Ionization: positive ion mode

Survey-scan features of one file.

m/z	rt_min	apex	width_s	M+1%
651.658	15.71	1.6e1	4	-
391.291	15.71	1.3e1	3	-
534.500	15.72	3.3e1	5	-
662.660	15.72	2.7e1	4	-
652.654	15.72	2.4e1	3	-
540.541	15.73	5.4e1	11	-
115.961	15.73	2.6e1	7	-
113.960	15.73	2.5e1	5	-
429.400	15.73	2.1e1	3	-
100.958	15.73	1.4e1	8	-
522.497	15.74	4.1e1	13	-
596.603	15.74	4.1e1	5	-
664.664	15.74	3.0e1	10	-
593.569	15.74	3.0e1	4	-
676.654	15.74	3.0e1	6	-
672.627	15.74	2.8e1	5	50
539.527	15.74	2.7e1	5	-
494.465	15.74	2.6e1	6	-
562.528	15.75	4.8e1	5	-
548.516	15.75	4.6e1	5	-
524.513	15.75	4.1e1	3	49
510.496	15.75	4.1e1	3	-
605.575	15.75	2.9e1	6	-
607.583	15.75	2.8e1	11	-
621.613	15.75	2.4e1	6	-
110.016	15.75	4.8e1	12	-
632.612	15.75	3.2e1	4	-
763.419	15.75	2.9e1	3	-
142.988	15.75	2.8e1	6	-
357.267	15.75	2.2e1	4	-
470.469	15.75	1.7e1	8	-
518.465	15.75	1.5e1	6	-
286.901	15.75	1.4e1	6	-
443.332	15.75	1.3e1	5	-
566.564	15.76	5.6e1	3	-
576.544	15.76	5.0e1	25	-
243.887	15.76	4.9e1	12	26
650.653	15.76	3.7e1	8	-
546.496	15.76	3.2e1	17	-
507.277	15.76	2.0e1	7	-
663.446	15.76	1.8e1	5	-
158.963	15.76	1.8e1	4	-
639.658	15.76	1.4e1	4	-
581.572	15.77	3.1e1	7	-
782.547	15.77	1.5e1	5	-
675.652	15.77	1.4e1	6	-
536.507	15.78	5.5e1	22	-
524.525	15.78	3.7e1	2	-
520.482	15.78	3.1e1	10	-
591.559	15.78	2.9e1	8	-
661.632	15.78	1.8e1	9	-
606.582	15.79	5.6e1	8	-
642.595	15.79	2.7e1	8	-
658.616	15.79	2.4e1	4	-
619.596	15.79	2.2e1	2	-
582.590	15.80	4.6e1	5	-
616.572	15.80	3.4e1	4	-
579.551	15.80	2.8e1	6	-
498.507	15.80	1.7e1	4	-
704.699	15.80	1.5e1	4	-
566.555	15.80	6.2e1	7	-
564.547	15.80	5.7e1	8	-
186.977	15.80	5.2e1	4	-
539.534	15.80	3.2e1	6	-
532.488	15.80	2.4e1	9	-
146.984	15.81	3.7e1	14	-
622.618	15.82	4.7e1	9	54
609.621	15.82	2.8e1	4	-
506.455	15.82	2.7e1	3	-
670.608	15.82	2.6e1	3	-
507.263	15.82	2.4e1	3	-
115.970	15.82	2.3e1	6	-
509.329	15.82	2.1e1	7	-
645.612	15.82	2.0e1	5	-
715.193	15.82	1.9e1	3	-
561.511	15.82	1.9e1	4	-
136.022	15.82	1.8e1	4	-
677.661	15.82	1.5e1	5	-
393.223	15.83	7.1e1	3	-
592.574	15.83	6.4e1	11	-
602.553	15.83	4.2e1	4	-
565.538	15.83	3.3e1	7	-
498.498	15.83	2.5e1	6	-
568.576	15.84	5.1e1	6	-
407.329	15.84	4.4e1	7	-
662.642	15.84	3.3e1	6	-
621.601	15.84	2.7e1	10	-
575.519	15.84	2.6e1	8	-
528.418	15.84	2.1e1	6	-
719.513	15.84	1.9e1	5	-
507.462	15.84	1.7e1	5	-
657.618	15.84	1.6e1	6	-
495.135	15.84	1.4e1	2	-
540.544	15.85	5.4e1	2	-
599.397	15.85	2.5e1	6	-
422.327	15.85	2.2e1	4	-
605.414	15.85	1.5e1	4	-
580.580	15.86	6.6e1	11	54
620.600	15.86	5.8e1	3	-
496.480	15.86	3.6e1	7	-
145.952	15.86	3.4e1	4	-
686.647	15.86	2.1e1	4	-
494.468	15.86	2.1e1	4	-
618.596	15.87	5.7e1	7	-
608.600	15.87	4.6e1	6	-
512.513	15.87	3.3e1	12	-
688.674	15.87	2.1e1	6	-
480.440	15.87	1.6e1	6	-
110.019	15.88	4.1e1	16	-
115.964	15.88	2.8e1	7	-
103.958	15.88	2.1e1	10	-
675.653	15.88	2.0e1	4	-
284.914	15.88	2.0e1	4	-
541.554	15.88	2.0e1	9	-
533.363	15.88	1.4e1	5	-
578.555	15.89	6.5e1	3	-
590.558	15.89	5.4e1	10	-
632.612	15.89	4.3e1	6	-
223.988	15.89	3.9e1	7	-
610.625	15.89	3.8e1	4	-
644.608	15.89	3.0e1	5	-
140.963	15.89	2.5e1	5	-
505.235	15.89	1.5e1	5	-
510.486	15.90	4.2e1	7	-
711.455	15.90	3.6e1	4	-
603.553	15.90	3.5e1	11	-
145.959	15.90	2.7e1	5	-
599.384	15.90	2.4e1	6	-
357.268	15.90	1.8e1	6	-
651.638	15.91	2.4e1	5	-
631.588	15.91	2.4e1	9	-
158.966	15.91	2.1e1	4	-
928.247	15.91	1.6e1	4	-
621.409	15.91	1.5e1	5	-
552.545	15.91	6.9e1	37	-
526.515	15.91	3.9e1	5	-
484.491	15.91	1.9e1	7	-
576.538	15.92	5.5e1	7	-
646.621	15.92	4.1e1	6	-
551.521	15.92	2.8e1	6	-
113.964	15.92	2.4e1	16	-
623.615	15.92	2.2e1	3	-
452.403	15.92	2.0e1	3	-
453.781	15.92	1.9e1	9	-
101.011	15.92	1.7e1	21	-
634.624	15.93	5.1e1	10	-
594.592	15.93	4.9e1	4	-
510.501	15.93	3.9e1	5	-
662.653	15.93	3.2e1	4	-
690.670	15.93	2.7e1	4	-
617.566	15.93	2.3e1	4	-
543.436	15.93	1.7e1	4	-
241.884	15.93	1.4e1	7	-
608.611	15.94	5.1e1	7	-
382.196	15.94	3.6e1	4	-
591.559	15.94	3.5e1	6	-
642.588	15.94	2.8e1	5	-
535.496	15.94	2.7e1	15	-
618.423	15.94	2.3e1	5	-
521.485	15.94	2.1e1	4	-
544.470	15.94	1.9e1	6	-
704.690	15.94	1.7e1	3	-
557.474	15.94	1.3e1	5	-
147.938	15.94	1.3e1	5	-
604.567	15.95	4.9e1	3	-
586.534	15.95	2.9e1	11	-
524.513	15.96	4.8e1	12	-
602.557	15.96	4.4e1	10	-
616.570	15.96	4.3e1	6	-
534.499	15.96	3.2e1	10	-
672.626	15.96	3.0e1	5	-
813.504	15.96	2.9e1	4	-
635.626	15.96	2.3e1	5	-
357.258	15.96	2.1e1	6	-
547.505	15.96	1.7e1	6	-
606.585	15.97	5.6e1	5	-
581.572	15.97	3.3e1	8	-
664.676	15.97	3.1e1	6	-
619.606	15.97	2.8e1	4	-
549.521	15.97	2.8e1	4	-
145.955	15.97	2.6e1	11	-
611.453	15.97	2.4e1	4	-
598.614	15.97	2.0e1	4	-
707.496	15.97	1.7e1	7	-
542.447	15.97	1.6e1	4	-
928.273	15.97	1.4e1	4	-
594.581	15.97	5.4e1	5	60
537.527	15.97	3.5e1	3	-
605.575	15.97	3.2e1	8	-
384.349	15.97	2.8e1	4	-
641.584	15.97	1.3e1	5	-
592.576	15.98	6.8e1	14	-
578.563	15.98	6.6e1	5	-
588.548	15.98	4.2e1	11	61
140.993	15.98	4.1e1	4	-
650.652	15.98	4.0e1	5	-
112.516	15.98	3.6e1	8	-
553.557	15.98	3.3e1	6	-
660.628	15.98	3.0e1	4	-
663.458	15.98	2.5e1	14	-
576.543	15.99	5.1e1	7	-
636.626	15.99	4.8e1	3	40
140.997	15.99	4.7e1	7	-
526.530	15.99	3.3e1	3	-
561.519	15.99	2.2e1	3	-
141.959	16.00	5.0e1	6	-
510.494	16.00	3.5e1	7	-
645.617	16.00	1.6e1	5	-
100.014	16.01	2.2e1	3	-
521.473	16.01	1.9e1	4	-
471.251	16.01	1.3e1	3	-
634.616	16.02	5.0e1	14	-
588.538	16.02	3.8e1	4	-
628.569	16.02	3.3e1	7	-
937.574	16.02	2.9e1	5	-
656.603	16.02	2.6e1	5	-
647.633	16.02	1.8e1	4	-
620.598	16.02	5.1e1	5	-
565.552	16.02	3.6e1	5	-
243.887	16.02	3.5e1	15	-
567.558	16.02	3.3e1	4	-
511.503	16.02	2.1e1	8	-
536.518	16.03	4.2e1	6	-
649.401	16.03	3.2e1	3	-
621.413	16.03	2.1e1	10	-
112.086	16.03	2.0e1	5	-
556.582	16.03	1.8e1	5	-
719.542	16.03	1.7e1	5	-
529.420	16.03	1.5e1	5	-
665.389	16.04	5.3e1	4	-
630.592	16.04	3.5e1	10	-
577.530	16.04	2.9e1	6	-
146.977	16.04	2.6e1	3	-
506.465	16.04	2.2e1	4	-
569.582	16.04	2.2e1	6	-
634.423	16.04	1.8e1	3	-
470.470	16.04	1.5e1	4	-
250.179	16.05	6.5e1	5	-
648.630	16.05	5.0e1	7	-
636.632	16.05	4.2e1	4	-
638.652	16.05	3.1e1	5	-
313.227	16.05	2.9e1	5	-
577.543	16.05	2.6e1	8	-
181.123	16.05	2.0e1	5	-
660.458	16.05	1.6e1	5	-
138.978	16.05	1.3e1	4	-
114.015	16.05	1.3e1	7	-
406.330	16.06	6.0e1	5	-
618.592	16.06	5.7e1	6	-
228.198	16.06	5.4e1	4	-
560.503	16.06	2.9e1	2	-
546.494	16.06	2.6e1	19	-
666.674	16.06	2.3e1	9	-
633.617	16.06	2.3e1	3	-
284.182	16.06	2.3e1	3	-
102.129	16.06	1.9e1	13	-
311.096	16.06	1.8e1	5	-
549.508	16.06	1.7e1	4	-
113.014	16.07	3.3e1	9	-
628.559	16.07	2.4e1	10	-
641.611	16.07	2.0e1	4	-
480.445	16.07	1.7e1	14	-
310.810	16.08	5.2e1	2	-
410.238	16.08	2.6e1	3	-
359.229	16.08	1.4e1	5	-
136.021	16.08	1.3e1	6	-
576.549	16.08	5.5e1	5	-
608.606	16.08	5.3e1	16	-
522.496	16.08	3.0e1	3	-
357.259	16.08	2.3e1	4	-
222.145	16.09	7.3e1	3	-
636.639	16.09	4.1e1	3	-
583.587	16.09	2.9e1	4	-
676.659	16.09	2.8e1	6	-
609.596	16.09	2.5e1	4	-
927.202	16.09	2.2e1	5	-
506.462	16.09	2.2e1	15	-
604.573	16.10	6.2e1	37	-
401.288	16.10	3.4e1	5	-
284.912	16.10	1.6e1	9	-
562.522	16.11	5.1e1	6	-
143.963	16.11	4.7e1	7	-
546.486	16.11	2.8e1	6	-
542.553	16.11	2.4e1	4	-
684.625	16.11	2.4e1	6	-
589.541	16.11	2.2e1	9	-
552.538	16.12	6.9e1	6	-
582.594	16.12	4.4e1	5	-
574.534	16.12	3.4e1	5	-
704.703	16.12	1.8e1	7	-
615.573	16.12	1.6e1	5	-
592.568	16.13	7.0e1	11	-
140.993	16.13	3.2e1	7	-
637.646	16.13	2.5e1	4	-
617.580	16.13	2.5e1	9	-
482.459	16.13	2.0e1	5	-
661.639	16.13	1.8e1	6	-
566.556	16.13	6.5e1	8	-
223.990	16.13	3.1e1	10	-
591.558	16.13	2.8e1	5	-
625.640	16.13	2.3e1	3	-
522.489	16.14	3.7e1	5	-
532.477	16.14	2.0e1	7	-
580.574	16.15	6.8e1	24	-
141.962	16.15	6.8e1	18	-
610.619	16.15	4.2e1	10	-
510.498	16.15	3.9e1	5	-
551.527	16.15	2.9e1	6	-
217.104	16.15	2.0e1	6	-
698.638	16.15	1.3e1	7	-
590.565	16.16	5.9e1	9	-
636.644	16.16	4.9e1	7	-
574.522	16.16	3.7e1	7	-
617.418	16.16	3.5e1	5	-
313.245	16.16	2.9e1	4	-
537.510	16.16	2.8e1	11	-
112.516	16.16	2.2e1	10	-
656.617	16.16	2.1e1	4	-
716.706	16.16	1.6e1	4	-
559.489	16.16	1.3e1	4	-
182.968	16.17	5.0e1	8	-
540.540	16.17	4.4e1	13	-
617.432	16.17	2.7e1	4	-
521.479	16.17	1.8e1	8	-
558.501	16.17	1.8e1	4	-
124.088	16.17	1.3e1	7	-
140.962	16.17	1.3e1	5	-
632.607	16.18	5.0e1	23	-
608.617	16.18	4.8e1	5	-
182.189	16.18	3.1e1	10	-
525.509	16.18	2.6e1	6	-
429.316	16.18	2.4e1	7	-
690.680	16.18	2.3e1	4	-
692.691	16.18	1.8e1	6	-
714.665	16.18	1.5e1	4	-
170.096	16.18	1.2e1	6	-
149.022	16.18	1.2e1	10	-
486.499	16.18	1.2e1	6	-
650.654	16.19	4.8e1	8	-
524.507	16.19	4.5e1	6	-
143.959	16.19	4.2e1	6	-
549.504	16.19	2.6e1	4	-
584.616	16.19	1.9e1	6	-
566.563	16.19	6.3e1	13	-
560.513	16.19	3.2e1	9	-
581.582	16.19	3.1e1	9	-
508.472	16.19	2.3e1	4	-
186.977	16.19	2.2e1	4	-
601.547	16.19	1.7e1	9	-
630.586	16.20	4.1e1	5	-
600.410	16.20	3.7e1	5	-
709.437	16.20	1.9e1	5	-
550.532	16.21	5.2e1	16	-
576.537	16.21	5.1e1	9	-
624.634	16.21	4.8e1	11	-
644.608	16.21	3.2e1	7	-
534.493	16.21	2.9e1	5	-
523.488	16.21	2.4e1	4	-
399.306	16.21	2.4e1	12	-
561.516	16.21	2.0e1	3	-
715.193	16.21	1.7e1	6	-
599.402	16.22	5.1e1	7	-
626.637	16.22	2.3e1	4	-
600.546	16.22	2.2e1	6	-
927.225	16.22	1.5e1	6	-
102.088	16.22	1.5e1	5	-
105.957	16.22	1.4e1	18	-
290.209	16.23	7.2e1	3	-
606.590	16.23	5.7e1	27	-
538.532	16.23	4.9e1	7	-
268.227	16.23	4.9e1	4	-
102.128	16.23	1.9e1	14	-
639.645	16.23	1.7e1	5	-
578.556	16.24	5.9e1	14	-
537.505	16.24	2.5e1	3	-
217.106	16.24	2.4e1	3	-
570.590	16.24	2.0e1	3	-
591.566	16.24	1.9e1	4	-
556.460	16.24	1.5e1	9	-
580.568	16.24	6.0e1	3	-
660.640	16.24	2.7e1	5	-
568.567	16.25	5.5e1	7	47
582.595	16.25	5.3e1	11	-
407.330	16.25	1.8e1	5	-
693.702	16.25	1.3e1	9	-
582.585	16.26	4.7e1	6	-
539.533	16.26	2.5e1	5	-
391.280	16.26	1.3e1	4	-
622.615	16.27	5.6e1	15	-
552.543	16.27	5.6e1	47	-
146.982	16.27	4.3e1	16	-
413.268	16.27	3.0e1	4	-
223.984	16.27	2.7e1	5	-
170.095	16.27	2.0e1	6	-
394.343	16.27	2.0e1	5	-
554.554	16.28	4.8e1	9	-
632.600	16.28	4.8e1	13	-
536.504	16.28	4.3e1	6	-
662.660	16.28	3.9e1	7	-
621.595	16.28	3.3e1	4	-
